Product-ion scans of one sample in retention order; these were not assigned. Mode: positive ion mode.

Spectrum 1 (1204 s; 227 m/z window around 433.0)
55.055;10000 / 57.070;1564 / 67.054;1196 / 83.093;3093
98.988;3330 / 100.116;8296 / 107.051;1842 / 111.044;1331
182.154;1571 / 210.149;2000

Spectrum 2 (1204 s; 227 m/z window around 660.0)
55.055;2449 / 57.070;2434 / 81.077;2021 / 83.093;2512
95.090;2008 / 100.116;10000 / 182.154;5234 / 210.149;3516
237.080;2939 / 563.504;2681

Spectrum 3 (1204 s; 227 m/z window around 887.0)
73.047;10000 / 91.063;7646 / 167.056;5767 / 225.043;4346
237.080;3499 / 239.095;4692 / 285.010;4937 / 299.062;7085
355.071;3811 / 359.029;4182

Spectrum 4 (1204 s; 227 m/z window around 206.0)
55.055;1964 / 59.050;654 / 62.982;2260 / 78.999;3059
83.093;1017 / 91.060;630 / 95.054;1086 / 98.988;1427
100.116;10000 / 107.051;1514

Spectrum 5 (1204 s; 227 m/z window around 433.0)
55.055;10000 / 57.070;1506 / 67.054;1174 / 83.093;3083
98.988;3406 / 100.116;8335 / 107.051;1810 / 111.044;1428
182.154;1799 / 210.149;1973

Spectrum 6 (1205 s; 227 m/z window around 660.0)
55.055;2386 / 57.070;2368 / 83.093;2355 / 95.090;1967
100.116;10000 / 182.154;4915 / 209.165;2107 / 210.149;3181
237.080;2534 / 563.504;2087

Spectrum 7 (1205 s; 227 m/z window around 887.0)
73.047;10000 / 91.063;7388 / 167.056;5908 / 225.043;4458
237.080;3555 / 239.095;4724 / 285.010;4983 / 299.062;7021
355.070;3621 / 359.029;4170

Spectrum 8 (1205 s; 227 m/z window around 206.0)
55.055;1996 / 59.050;787 / 62.982;2308 / 78.999;2947
83.093;983 / 91.060;759 / 95.054;1144 / 98.988;1428
100.116;10000 / 107.051;1570

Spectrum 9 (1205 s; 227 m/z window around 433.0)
55.055;10000 / 57.070;1431 / 82.073;1257 / 83.093;3328
98.988;3521 / 100.116;8496 / 107.051;2086 / 111.044;1373
182.154;1770 / 210.149;2222

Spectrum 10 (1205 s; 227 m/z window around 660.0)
55.055;2263 / 57.070;2249 / 83.093;2449 / 95.090;1951
100.116;10000 / 182.154;4851 / 209.165;1992 / 210.149;3167
237.080;2588 / 563.504;2330

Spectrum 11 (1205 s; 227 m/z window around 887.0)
73.047;10000 / 91.063;7363 / 167.056;6118 / 225.043;4678
237.080;3530 / 239.095;4854 / 285.010;5244 / 299.062;7314
355.070;3704 / 359.029;4639

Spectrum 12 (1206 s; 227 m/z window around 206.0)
55.055;2008 / 59.050;713 / 62.982;2467 / 78.999;3115
83.093;941 / 91.060;748 / 95.054;1234 / 98.988;1532
100.116;10000 / 107.051;1588

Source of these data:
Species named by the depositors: Air samples (PM2.5)
Instrument: Q Exactive HF-X
Preparation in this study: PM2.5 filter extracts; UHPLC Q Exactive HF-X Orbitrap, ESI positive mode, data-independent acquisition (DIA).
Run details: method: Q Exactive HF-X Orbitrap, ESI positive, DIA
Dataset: MCOH LC-Orbitrap HRMS ESI+ POC Dataset
